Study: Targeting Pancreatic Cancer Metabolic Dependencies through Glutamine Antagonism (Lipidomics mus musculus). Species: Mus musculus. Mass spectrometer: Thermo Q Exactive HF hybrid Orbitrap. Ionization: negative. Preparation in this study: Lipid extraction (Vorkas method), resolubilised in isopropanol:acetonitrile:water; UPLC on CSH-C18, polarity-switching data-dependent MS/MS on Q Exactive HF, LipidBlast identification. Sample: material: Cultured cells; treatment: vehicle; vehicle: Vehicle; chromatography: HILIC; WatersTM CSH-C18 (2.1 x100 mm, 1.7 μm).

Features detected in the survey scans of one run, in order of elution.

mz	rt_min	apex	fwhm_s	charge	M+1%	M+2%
702.6183	16.34	3.6e4	5	-	-	-
734.6684	16.34	3.2e4	7	1	47	-
1421.9481	16.34	1.7e4	10	1	80	-
812.6550	16.34	1.6e4	9	-	-	-
1319.9035	16.34	1.5e4	5	-	-	-
1367.9015	16.34	1.2e4	5	-	-	-
477.4680	16.34	8.3e3	28	-	-	-
554.3711	16.34	6.4e3	24	-	-	-
786.6397	16.36	5.8e4	7	1	57	-
1393.9167	16.36	2.6e4	5	1	102	58
666.6055	16.36	2.5e4	7	-	-	-
669.5805	16.36	1.7e4	7	-	-	-
858.5615	16.36	1.2e4	43	-	-	-
868.6389	16.36	1.1e4	26	-	-	-
759.6477	16.36	9.3e3	12	-	-	-
1447.9652	16.36	8.6e3	14	1	110	-
443.9727	16.36	6.7e3	24	-	-	-
703.5683	16.38	2.9e4	7	1	51	-
634.6152	16.38	2.7e4	5	-	-	-
930.7188	16.38	2.7e4	7	1	73	-
1636.3953	16.38	2.6e4	5	-	-	-
854.5838	16.41	2.4e4	92	1	59	-
1419.9330	16.41	1.8e4	5	-	-	-
686.6037	16.41	1.6e4	7	-	-	-
904.7109	16.41	1.1e4	7	-	-	-
451.4524	16.43	5.1e4	8	1	35	-
665.5739	16.43	3.9e4	5	1	37	-
857.5584	16.43	1.8e4	57	-	-	-
832.5369	16.43	8.3e3	22	-	-	-
1423.9675	16.45	3.6e4	7	1	83	-
669.5693	16.47	2.5e4	7	1	38	-
686.5589	16.47	1.4e4	8	-	-	-
659.5387	16.47	1.0e4	9	-	-	-
709.5995	16.50	6.2e4	8	1	49	-
735.6139	16.50	5.1e4	8	1	51	-
828.6503	16.50	3.3e4	5	-	-	-
795.6301	16.50	2.7e4	5	-	-	-
641.5736	16.50	2.6e4	5	1	50	-
1385.9509	16.50	2.4e4	7	1	78	-
822.4409	16.50	1.6e4	12	-	-	-
695.5846	16.50	1.4e4	5	-	-	-
725.6429	16.50	1.2e4	5	-	-	-
825.4152	16.50	9.5e3	8	-	-	-
712.5746	16.50	9.4e3	5	-	-	-
685.5557	16.50	6.5e3	5	-	-	-
901.7117	16.52	4.8e4	4	1	54	-
874.6918	16.52	4.7e4	4	-	-	-
643.5450	16.52	1.2e4	7	1	57	-
799.6795	16.52	1.0e4	12	-	-	-
653.5738	16.52	9.4e3	7	-	-	-
693.6049	16.54	4.1e4	8	1	46	-
1411.9670	16.54	1.4e4	5	-	-	-
679.5897	16.54	7.5e3	8	-	-	-
720.6518	16.56	4.1e4	5	1	48	-
758.6796	16.56	1.3e4	8	-	-	-
674.6466	16.56	1.2e4	10	-	-	-
834.6298	16.56	8.6e3	8	-	-	-
835.6361	16.56	7.6e3	10	-	-	-
769.6690	16.56	6.8e3	12	-	-	-
769.4799	16.58	7.0e3	29	-	-	-
904.8714	16.60	4.5e4	4	-	-	-
678.6412	16.60	3.2e4	6	1	45	-
725.6511	16.60	1.9e4	6	-	-	-
743.6529	16.60	1.9e4	10	-	-	-
669.6162	16.60	1.4e4	6	-	-	-
569.2301	16.60	1.1e4	135	-	-	-
770.6891	16.60	1.1e4	8	-	-	-
389.2732	16.60	9.9e3	10	-	-	-
482.3323	16.60	9.7e3	172	-	-	-
391.4300	16.60	9.5e3	23	-	-	-
990.6583	16.60	7.7e3	52	-	-	-
416.9538	16.60	7.3e3	47	-	-	-
401.1435	16.60	7.1e3	31	-	-	-
837.5604	16.60	6.9e3	84	-	-	-
412.1457	16.60	6.9e3	38	-	-	-
605.4467	16.63	4.7e4	48	-	-	-
1347.9339	16.63	4.5e4	6	1	58	29
1395.9318	16.63	3.3e4	4	1	82	-
779.5969	16.63	2.3e4	49	-	-	-
621.4594	16.63	2.1e4	27	-	-	-
699.9813	16.63	1.9e4	6	-	-	-
766.6577	16.63	1.9e4	6	-	-	-
773.6636	16.63	1.9e4	11	1	51	-
747.6010	16.63	1.8e4	47	-	-	-
916.7390	16.63	1.6e4	7	-	-	-
802.6074	16.63	9.4e3	56	-	-	-
746.6444	16.63	9.2e3	14	-	-	-
928.6267	16.63	8.2e3	52	-	-	-
528.1664	16.63	8.1e3	40	-	-	-
405.9779	16.63	7.9e3	39	-	-	-
989.6562	16.63	7.5e3	52	-	-	-
417.3046	16.63	6.6e3	14	-	-	-
353.3426	16.63	6.4e3	26	-	-	-
877.5554	16.63	6.4e3	19	-	-	-
910.6855	16.63	6.2e3	93	-	-	-
754.5515	16.65	2.2e4	87	-	-	-
890.7233	16.65	1.7e4	6	-	-	-
929.5988	16.65	1.1e4	81	-	-	-
1447.9634	16.68	3.9e4	7	1	90	68
750.5754	16.68	1.3e4	55	1	56	-
712.4876	16.68	1.0e4	6	-	-	-
1475.9945	16.68	7.0e3	12	1	123	-
681.6050	16.70	8.0e3	5	-	-	-
457.9886	16.70	6.7e3	74	-	-	-
1451.9985	16.72	4.4e4	7	1	93	48
465.4678	16.72	1.4e4	11	1	38	-
930.6012	16.72	6.3e3	72	-	-	-
736.6845	16.74	2.7e4	11	1	43	-
755.5457	16.74	1.8e4	66	-	-	-
1413.9828	16.76	4.5e4	7	1	95	39
1387.9661	16.76	2.1e4	5	1	94	-
595.4179	16.76	1.2e4	56	-	-	-
783.6846	16.76	1.1e4	11	1	59	-
1478.0132	16.76	1.1e4	6	1	90	-
1435.9640	16.79	1.1e4	5	-	-	-
740.6792	16.79	1.1e4	10	-	-	-
739.6584	16.81	4.0e4	7	1	48	-
757.6691	16.81	2.9e4	11	-	-	-
754.6947	16.81	1.7e4	8	1	48	-
1439.9985	16.81	1.6e4	6	-	-	-
730.6498	16.81	1.1e4	7	-	-	-
722.6682	16.83	6.8e4	6	1	44	-
698.6237	16.83	3.8e4	6	1	53	-
712.6401	16.83	1.2e4	8	-	-	-
755.6535	16.83	1.0e4	11	-	-	-
787.6797	16.83	8.7e3	9	-	-	-
909.6826	16.88	9.9e3	74	-	-	-
748.6039	16.88	9.3e3	43	-	-	-
554.3709	16.88	8.0e3	141	-	-	-
395.2664	16.88	6.9e3	117	-	-	-
1449.9800	16.90	6.0e4	7	1	82	44
1375.9665	16.90	4.4e4	5	1	83	36
753.5490	16.90	4.2e4	86	-	-	-
1423.9645	16.90	3.9e4	5	1	74	-
763.6469	16.90	2.3e4	7	1	55	-
713.4959	16.90	2.1e4	5	2	75	-
606.4495	16.90	1.7e4	47	-	-	-
627.5514	16.90	7.3e3	81	-	-	-
809.5836	16.90	6.8e3	33	-	-	-
559.4408	16.92	3.4e4	49	1	40	-
717.5723	16.92	2.7e4	48	-	-	-
737.6314	16.92	1.7e4	9	1	45	-
882.5825	16.92	1.2e4	57	1	48	-
622.4619	16.92	1.1e4	35	-	-	-
463.3099	16.92	7.4e3	31	-	-	-
505.4995	16.92	6.2e3	17	-	-	-
1454.0140	16.94	7.1e4	7	1	88	44
721.6367	16.94	3.0e4	7	1	55	-
669.6053	16.94	1.9e4	5	-	-	-
1475.9957	16.94	1.9e4	5	1	73	-
850.4724	16.94	1.2e4	8	-	-	-
391.4301	16.94	9.1e3	9	-	-	-
447.2187	16.94	6.4e3	94	-	-	-
808.6003	16.94	6.3e3	52	-	-	-
479.4837	16.97	5.0e4	8	1	29	-
695.6210	16.97	4.6e4	8	1	42	-
852.6078	16.97	1.4e4	139	-	-	-
466.3026	16.97	8.5e3	172	-	-	-
853.4474	16.97	6.6e3	7	-	-	-
727.6586	16.99	2.1e4	5	1	46	-
675.6308	16.99	1.8e4	11	1	57	-
724.6842	16.99	1.5e4	8	-	-	-
919.6029	16.99	7.7e3	78	-	-	-
797.7004	16.99	7.7e3	8	-	-	-
505.1476	16.99	6.4e3	91	-	-	-
801.6954	17.01	1.8e4	11	1	53	-
771.6849	17.01	1.6e4	11	1	54	-
768.7103	17.01	1.2e4	8	-	-	-
700.6393	17.01	6.9e3	5	-	-	-
763.5778	17.03	3.2e4	88	-	-	-
1442.0140	17.03	2.5e4	5	1	85	-
1415.9979	17.03	1.6e4	7	1	99	-
774.6765	17.03	1.2e4	8	1	71	-
798.7212	17.03	8.5e3	9	-	-	-
722.6681	17.06	3.6e4	7	-	-	-
469.0294	17.06	7.0e3	53	-	-	-
895.6572	17.10	2.1e4	124	-	-	-
764.5802	17.10	1.6e4	63	1	33	-
791.6093	17.14	9.5e3	56	-	-	-
866.6017	17.14	8.5e3	78	-	-	-
869.6350	17.14	7.9e3	144	-	-	-
780.5945	17.14	7.7e3	36	-	-	-
1403.9975	17.16	4.1e4	5	1	92	43
1451.9957	17.16	2.2e4	5	1	87	-
1478.0116	17.16	2.1e4	7	1	81	-
718.5750	17.16	1.4e4	42	-	-	-
811.7162	17.16	1.1e4	7	-	-	-
391.1538	17.16	1.1e4	15	-	-	-
1426.9834	17.16	1.0e4	5	-	-	-
756.5491	17.16	9.2e3	56	-	-	-
741.6741	17.19	4.3e4	7	1	47	-
738.6995	17.19	3.7e4	7	1	47	-
894.6549	17.19	3.2e4	165	-	-	-
926.6238	17.19	2.1e4	72	1	62	-
808.7415	17.19	8.5e3	8	-	-	-
785.7004	17.21	3.8e4	8	1	53	-
782.7261	17.21	2.4e4	9	1	69	-
936.7022	17.21	2.1e4	118	-	-	-
493.4994	17.21	1.5e4	21	-	-	-
714.6549	17.21	1.4e4	5	-	-	-
972.6480	17.21	1.2e4	73	-	-	-
938.7048	17.21	7.6e3	108	-	-	-
758.6816	17.23	1.3e4	9	1	47	-
783.6848	17.23	8.6e3	7	-	-	-
753.6743	17.25	1.0e4	8	-	-	-
750.6996	17.25	6.2e3	8	-	-	-
791.6786	17.30	2.9e4	8	1	57	-
777.6626	17.30	7.1e3	5	-	-	-
1015.8602	17.32	6.7e3	44	1	82	-
739.6470	17.34	8.5e3	9	-	-	-
862.6880	17.36	2.5e4	7	1	53	-
798.5957	17.36	2.0e4	71	-	-	-
843.6518	17.36	1.9e4	83	-	-	-
723.6524	17.36	1.7e4	5	1	50	-
971.6454	17.36	1.6e4	91	-	-	-
765.6628	17.36	1.4e4	7	-	-	-
825.6174	17.36	1.2e4	77	-	-	-
697.6363	17.36	1.0e4	5	-	-	-
881.6092	17.36	8.2e3	64	-	-	-
944.6265	17.36	7.2e3	81	-	-	-
852.6339	17.39	1.4e4	88	-	-	-
752.7151	17.39	1.2e4	7	1	52	-
799.7164	17.41	1.7e4	8	1	66	-
1458.0455	17.41	1.5e4	5	1	75	-
796.7417	17.41	1.4e4	8	1	58	-
755.6896	17.41	1.2e4	7	-	-	-
659.5485	17.41	1.1e4	97	-	-	-
829.7268	17.41	9.3e3	7	-	-	-
571.3395	17.41	6.7e3	34	-	-	-
797.5926	17.43	3.1e4	72	-	-	-
909.6522	17.43	1.2e4	72	-	-	-
836.6196	17.43	6.7e3	60	-	-	-
796.5991	17.45	4.0e4	89	-	-	-
507.5147	17.45	3.6e4	8	1	30	-
760.6220	17.45	3.3e4	52	-	-	-
879.6078	17.45	2.4e4	61	-	-	-
764.7149	17.45	1.2e4	6	1	53	-
767.6897	17.45	1.1e4	5	1	51	-
393.2940	17.47	4.0e4	45	-	-	-
824.6186	17.49	3.0e4	85	-	-	-
880.6102	17.52	1.6e4	64	-	-	-
904.8469	17.52	1.4e4	5	1	58	-
907.8213	17.52	1.1e4	5	-	-	-
702.5982	17.52	9.7e3	164	-	-	-
855.5630	17.52	8.3e3	71	-	-	-
469.3185	17.52	7.6e3	114	-	-	-
691.5382	17.52	6.2e3	43	-	-	-
795.5965	17.54	6.8e4	85	-	-	-
969.6734	17.54	3.3e4	51	-	-	-
908.6495	17.54	1.6e4	84	-	-	-
761.6174	17.54	1.1e4	67	-	-	-
810.7573	17.58	2.9e4	7	1	50	-
766.7308	17.58	2.9e4	8	1	49	-
813.7321	17.58	2.6e4	8	1	53	-
769.7052	17.58	2.0e4	7	1	59	-
786.7131	17.58	1.4e4	5	1	42	-
745.4586	17.58	9.4e3	118	-	-	-
565.3485	17.58	9.1e3	129	-	-	-
954.6534	17.58	8.9e3	98	1	56	-
901.6441	17.58	7.3e3	60	-	-	-
742.6865	17.58	7.3e3	7	-	-	-
987.7927	17.58	7.1e3	37	1	87	-
473.2106	17.58	6.9e3	12	-	-	-
495.1595	17.58	6.2e3	11	-	-	-
759.6193	17.60	5.9e4	52	-	-	-
968.6707	17.60	4.3e4	67	-	-	-
851.6312	17.60	2.6e4	76	-	-	-
701.5951	17.60	2.0e4	114	-	-	-
729.6263	17.60	1.3e4	109	-	-	-
503.1495	17.60	1.1e4	215	-	-	-
896.6566	17.63	8.5e3	151	-	-	-
391.1501	17.65	1.5e4	22	-	-	-
1005.7866	17.65	1.0e4	53	-	-	-
877.6648	17.67	2.4e4	116	-	-	-
521.5306	17.67	1.0e4	26	-	-	-
835.6172	17.72	1.1e4	74	-	-	-
619.5679	17.72	6.8e3	21	-	-	-
660.5512	17.72	6.2e3	39	-	-	-
905.8304	17.74	2.5e4	6	-	-	-
780.7467	17.74	1.7e4	6	-	-	-
970.6744	17.74	1.6e4	56	-	-	-
863.6915	17.74	1.1e4	16	-	-	-
909.6002	17.74	9.1e3	30	-	-	-
801.6665	17.74	7.9e3	65	-	-	-
630.5584	17.74	7.8e3	104	-	-	-
438.2893	17.74	6.3e3	40	-	-	-
890.7111	17.77	7.3e3	6	-	-	-
792.7467	17.79	1.7e4	5	-	-	-
787.6507	17.79	1.1e4	39	-	-	-
516.4271	17.79	6.8e3	56	-	-	-
382.1695	17.82	8.0e3	103	-	-	-
655.3930	17.82	6.2e3	81	-	-	-
847.6719	17.84	3.7e4	58	-	-	-
407.1876	17.84	1.8e4	245	-	-	-
878.6672	17.84	1.7e4	127	-	-	-
932.8786	17.84	1.6e4	5	-	-	-
635.5995	17.84	9.3e3	36	-	-	-
570.3478	17.84	8.8e3	151	-	-	-
684.4346	17.84	7.2e3	156	-	-	-
607.5681	17.84	6.2e3	28	-	-	-
912.7526	17.86	4.8e4	5	1	60	-
535.5462	17.86	1.5e4	9	1	54	-
383.1751	17.86	1.0e4	128	-	-	-
1076.8215	17.86	6.6e3	68	-	-	-
473.2189	17.88	1.4e4	91	-	-	-
834.6594	17.88	1.0e4	71	-	-	-
787.5055	17.88	8.0e3	113	-	-	-
1118.8682	17.88	7.2e3	73	-	-	-
794.7622	17.90	4.3e4	7	1	59	-
789.6120	17.90	2.0e4	52	-	-	-
797.7369	17.90	1.8e4	7	-	-	-
838.7884	17.90	1.8e4	7	-	-	-
779.5972	17.90	1.2e4	93	-	-	-
621.5837	17.90	8.3e3	32	-	-	-
488.3960	17.90	7.6e3	126	-	-	-
488.3173	17.90	6.6e3	35	-	-	-
850.6349	17.92	5.6e4	53	-	-	-
391.4258	17.92	1.6e4	19	-	-	-
471.3806	17.92	6.7e3	9	-	-	-
453.3046	17.95	1.8e4	137	-	-	-
539.3381	17.95	8.8e3	95	-	-	-
942.8510	17.97	8.2e3	5	-	-	-
730.6296	17.97	7.8e3	140	-	-	-
790.6143	17.99	1.2e4	56	-	-	-
996.6982	18.01	6.5e3	27	-	-	-
411.2705	18.01	6.2e3	31	-	-	-
381.1662	18.03	3.2e4	222	-	-	-
848.6747	18.03	2.6e4	58	1	39	-
539.5049	18.03	9.7e3	100	-	-	-
649.6151	18.03	8.8e3	35	-	-	-
444.1619	18.03	7.0e3	183	-	-	-
413.2705	18.03	6.9e3	101	-	-	-
633.5836	18.03	6.8e3	42	-	-	-
808.7778	18.05	2.4e4	6	-	-	-
447.0642	18.05	9.5e3	137	-	-	-
579.4119	18.05	9.3e3	53	-	-	-
477.3439	18.05	9.1e3	121	-	-	-
563.5777	18.05	7.8e3	22	-	-	-
549.5621	18.05	7.6e3	48	-	-	-
623.5992	18.05	6.9e3	32	-	-	-
393.2937	18.09	4.7e4	91	-	-	-
951.6469	18.09	2.8e4	57	-	-	-
861.6875	18.09	2.7e4	52	-	-	-
435.3149	18.09	1.9e4	147	-	-	-
892.7259	18.09	1.8e4	6	-	-	-
612.3949	18.09	1.7e4	124	1	41	72
391.1522	18.09	1.7e4	58	-	-	-
393.1720	18.09	1.7e4	128	-	-	-
918.7419	18.09	1.6e4	8	-	-	-
423.2262	18.09	1.5e4	79	-	-	-
395.1944	18.09	1.4e4	129	-	-	-
696.3165	18.09	1.0e4	90	-	-	-
647.5993	18.09	8.7e3	38	-	-	-
937.7308	18.09	7.6e3	28	-	-	-
460.3306	18.09	6.2e3	44	-	-	-
833.6585	18.11	2.0e4	64	-	-	-
504.2174	18.11	7.4e3	136	-	-	-
420.2427	18.14	1.1e4	172	-	-	-
353.3426	18.14	8.9e3	100	-	-	-
879.6666	18.14	7.3e3	127	-	-	-
560.4430	18.14	7.3e3	97	-	-	-
394.2630	18.16	3.1e4	173	-	-	-
533.4065	18.16	1.8e4	100	-	-	-
515.2580	18.16	1.3e4	221	-	-	-
412.2167	18.16	1.2e4	104	-	-	-
965.8047	18.16	1.1e4	13	-	-	-
637.6151	18.16	1.0e4	17	-	-	-
505.1475	18.16	8.3e3	63	-	-	-
651.9133	18.16	8.3e3	185	-	-	-
540.3549	18.16	6.3e3	38	-	-	-
952.6494	18.18	2.4e4	54	1	47	-
463.3465	18.18	1.6e4	145	-	-	-
651.6305	18.18	9.5e3	35	-	-	-
394.2962	18.18	7.7e3	140	-	-	-
434.2582	18.18	6.9e3	89	-	-	-
559.3321	18.18	6.4e3	33	-	-	-
822.7937	18.21	2.6e4	5	-	-	-
695.3130	18.21	2.4e4	90	-	-	-
370.2447	18.21	1.2e4	140	-	-	-
895.6832	18.21	1.2e4	45	-	-	-
395.2429	18.21	9.0e3	103	-	-	-
577.5937	18.21	8.5e3	26	-	-	-
363.2519	18.21	7.6e3	183	-	-	-
404.3104	18.21	6.3e3	104	-	-	-
363.2576	18.23	1.0e4	128	-	-	-
508.3741	18.25	2.1e4	105	-	-	-
944.8667	18.25	1.3e4	8	1	68	-
405.2681	18.25	1.1e4	105	-	-	-
359.1551	18.25	9.6e3	105	-	-	-
505.1736	18.25	7.0e3	112	-	-	-
571.3394	18.25	6.3e3	71	-	-	-
832.6615	18.27	4.3e4	64	-	-	-
1005.7868	18.27	1.1e4	13	-	-	-
663.6306	18.29	8.0e3	36	-	-	-
652.6341	18.29	6.3e3	7	-	-	-
465.1704	18.31	7.3e3	143	-	-	-
920.7143	18.33	1.8e4	93	-	-	-
459.3271	18.33	1.3e4	103	-	-	-
996.6971	18.33	7.6e3	38	-	-	-
920.7578	18.36	3.1e4	6	-	-	-
